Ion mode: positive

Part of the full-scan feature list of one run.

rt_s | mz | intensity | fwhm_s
786 | 135.937 | 7.1e0 | 8
786 | 254.876 | 6.1e0 | 6
787 | 297.105 | 1.1e1 | 10
787 | 185.935 | 1.0e1 | 15
787 | 102.097 | 9.0e0 | 15
788 | 143.000 | 1.7e1 | 14
788 | 149.031 | 8.4e0 | 5
788 | 116.981 | 8.1e0 | 6
788 | 614.506 | 7.1e0 | 12
788 | 369.367 | 4.1e0 | 7
789 | 391.306 | 1.9e1 | 26
789 | 184.937 | 1.6e1 | 13
790 | 137.978 | 1.2e1 | 7
790 | 114.972 | 1.2e1 | 9
790 | 106.913 | 1.0e1 | 6
790 | 440.385 | 6.1e0 | 15
791 | 112.973 | 1.0e1 | 12
791 | 125.976 | 5.1e0 | 11
791 | 177.061 | 5.1e0 | 10
791 | 178.999 | 3.0e0 | 7
792 | 546.428 | 1.1e1 | 9
792 | 128.040 | 9.1e0 | 14
792 | 102.975 | 5.1e0 | 7
792 | 451.177 | 3.0e0 | 6
794 | 176.966 | 5.1e0 | 7
795 | 250.878 | 1.6e1 | 16
795 | 313.923 | 1.2e1 | 9
795 | 484.411 | 8.1e0 | 9
795 | 790.626 | 8.1e0 | 5
797 | 112.523 | 1.7e1 | 8
797 | 101.107 | 4.8e0 | 8
797 | 102.014 | 4.1e0 | 8
798 | 141.969 | 3.0e1 | 23
798 | 100.474 | 7.1e0 | 8
798 | 157.005 | 7.1e0 | 10
798 | 106.915 | 7.1e0 | 9
800 | 108.914 | 4.2e0 | 7
801 | 179.081 | 9.1e0 | 8
802 | 245.895 | 2.1e1 | 14
802 | 118.965 | 1.0e1 | 5
803 | 293.903 | 1.1e1 | 9
803 | 153.971 | 7.1e0 | 8
804 | 658.544 | 1.4e1 | 7
805 | 157.002 | 8.1e0 | 8
805 | 272.903 | 6.1e0 | 11
806 | 111.530 | 1.2e1 | 14
806 | 102.018 | 1.0e1 | 6
806 | 171.159 | 9.1e0 | 6
807 | 133.986 | 3.1e1 | 19
807 | 147.951 | 1.8e1 | 4
807 | 119.971 | 1.3e1 | 7
807 | 279.177 | 4.1e0 | 11
807 | 335.304 | 3.0e0 | 4
808 | 149.036 | 1.3e1 | 8
808 | 103.964 | 6.1e0 | 13
809 | 438.389 | 7.1e0 | 8
809 | 100.437 | 6.1e0 | 8
810 | 186.991 | 2.6e1 | 7
811 | 250.880 | 2.0e1 | 22
811 | 113.024 | 1.1e1 | 3
812 | 140.000 | 3.0e1 | 12
812 | 111.124 | 1.2e1 | 4
812 | 114.962 | 1.0e1 | 17
812 | 109.519 | 7.1e0 | 15
812 | 225.001 | 4.1e0 | 7
813 | 245.898 | 2.1e1 | 20
813 | 747.612 | 1.4e1 | 13
813 | 153.141 | 1.1e1 | 8
814 | 199.185 | 1.3e1 | 10
814 | 128.038 | 1.2e1 | 11
814 | 108.913 | 7.1e0 | 8
815 | 250.884 | 1.5e1 | 12
815 | 103.969 | 1.1e1 | 8
815 | 927.294 | 4.1e0 | 7
816 | 656.325 | 4.1e0 | 11
817 | 135.976 | 1.6e1 | 8
817 | 791.633 | 1.2e1 | 13
817 | 297.099 | 1.1e1 | 6
817 | 124.970 | 6.1e0 | 10
817 | 392.320 | 4.1e0 | 13
818 | 187.937 | 1.4e1 | 6
818 | 834.653 | 9.1e0 | 9
818 | 119.967 | 7.6e0 | 11
818 | 102.511 | 6.1e0 | 12
818 | 118.974 | 6.1e0 | 7
819 | 186.989 | 2.0e1 | 7
819 | 108.524 | 1.1e1 | 7
819 | 100.732 | 3.0e0 | 7
820 | 747.599 | 1.1e1 | 7
820 | 487.319 | 1.1e1 | 10
820 | 221.097 | 5.1e0 | 15
822 | 149.034 | 1.0e1 | 23
822 | 244.909 | 9.4e0 | 7
822 | 187.940 | 9.1e0 | 9
823 | 659.562 | 1.3e1 | 9
823 | 102.018 | 6.6e0 | 8
824 | 571.485 | 1.4e1 | 7
824 | 171.161 | 1.0e1 | 12
824 | 274.916 | 7.4e0 | 12
825 | 141.969 | 2.4e1 | 9
825 | 158.973 | 1.2e1 | 6
825 | 272.903 | 8.1e0 | 12
825 | 112.966 | 4.1e0 | 9
827 | 135.981 | 1.9e1 | 14
827 | 252.873 | 7.1e0 | 9
827 | 102.138 | 4.9e0 | 7
828 | 790.624 | 2.7e1 | 8
828 | 615.527 | 1.3e1 | 9
828 | 556.477 | 9.1e0 | 7
829 | 570.497 | 3.1e1 | 10
830 | 241.902 | 1.0e1 | 7
830 | 102.099 | 8.8e0 | 5
831 | 686.567 | 8.1e0 | 9
832 | 716.598 | 1.5e1 | 9
832 | 144.978 | 1.1e1 | 13
834 | 703.577 | 2.8e1 | 22
834 | 113.972 | 2.6e1 | 16
834 | 297.113 | 1.9e1 | 8
835 | 615.517 | 1.9e1 | 4
835 | 391.304 | 1.2e1 | 7
835 | 158.978 | 1.2e1 | 7
835 | 183.981 | 9.1e0 | 11
835 | 157.002 | 8.8e0 | 20
835 | 761.623 | 8.1e0 | 8
835 | 314.927 | 4.1e0 | 6
836 | 143.001 | 1.8e1 | 13
836 | 439.409 | 6.1e0 | 15
836 | 179.078 | 5.1e0 | 7
837 | 350.343 | 7.1e0 | 8
839 | 484.418 | 1.3e1 | 10
839 | 252.878 | 1.1e1 | 13
840 | 660.563 | 9.1e0 | 8
841 | 628.543 | 1.3e1 | 16
841 | 172.999 | 1.0e1 | 6
842 | 183.977 | 1.1e1 | 18
842 | 628.529 | 1.0e1 | 14
842 | 663.499 | 8.1e0 | 6
842 | 113.023 | 8.1e0 | 14
842 | 124.968 | 5.1e0 | 9
843 | 139.998 | 2.7e1 | 44
843 | 571.498 | 2.3e1 | 16
843 | 597.498 | 1.4e1 | 9
844 | 153.132 | 8.1e0 | 6
845 | 149.946 | 1.9e1 | 12
845 | 575.450 | 6.2e0 | 6
845 | 102.013 | 4.1e0 | 11
846 | 540.466 | 1.5e1 | 9
846 | 391.306 | 1.3e1 | 7
846 | 438.406 | 1.3e1 | 9
846 | 584.503 | 1.0e1 | 13
846 | 528.453 | 8.1e0 | 10
847 | 100.965 | 1.6e1 | 17
847 | 715.246 | 9.1e0 | 12
847 | 410.374 | 4.1e0 | 9
848 | 250.878 | 1.2e1 | 10
848 | 133.940 | 6.4e0 | 22
848 | 751.575 | 4.1e0 | 8
849 | 245.898 | 2.3e1 | 15
849 | 445.141 | 2.3e1 | 7
849 | 224.000 | 2.0e1 | 30
849 | 141.968 | 1.8e1 | 28
849 | 394.378 | 1.0e1 | 6
849 | 118.971 | 6.9e0 | 5
849 | 497.445 | 5.3e0 | 9
849 | 391.836 | 5.1e0 | 9
850 | 452.420 | 2.0e1 | 14
851 | 140.999 | 3.4e1 | 14
851 | 496.459 | 1.7e1 | 5
851 | 186.997 | 1.4e1 | 10
852 | 103.964 | 8.1e0 | 7
852 | 137.976 | 8.1e0 | 11
853 | 641.521 | 1.5e1 | 10
853 | 297.103 | 1.4e1 | 12
853 | 730.596 | 1.0e1 | 6
853 | 223.085 | 7.1e0 | 5
854 | 281.065 | 1.2e1 | 7
855 | 143.000 | 2.0e1 | 7
855 | 137.972 | 1.6e1 | 4
855 | 187.939 | 1.2e1 | 15
855 | 333.332 | 6.1e0 | 10
856 | 112.524 | 1.3e1 | 7
856 | 110.024 | 5.1e0 | 11
857 | 135.982 | 1.4e1 | 9
857 | 452.411 | 1.2e1 | 7
857 | 466.423 | 1.1e1 | 11
857 | 179.084 | 9.1e0 | 4
857 | 106.915 | 4.1e0 | 5
859 | 702.570 | 2.8e1 | 4
859 | 171.161 | 1.0e1 | 10
859 | 102.098 | 8.1e0 | 18
859 | 124.972 | 7.5e0 | 7
860 | 571.494 | 1.7e1 | 7
860 | 109.520 | 6.1e0 | 7
861 | 186.990 | 2.0e1 | 10
861 | 571.482 | 1.6e1 | 14
862 | 584.504 | 1.3e1 | 9
862 | 364.360 | 1.1e1 | 9
862 | 531.417 | 9.1e0 | 7
863 | 540.482 | 1.7e1 | 12
864 | 172.994 | 8.1e0 | 10
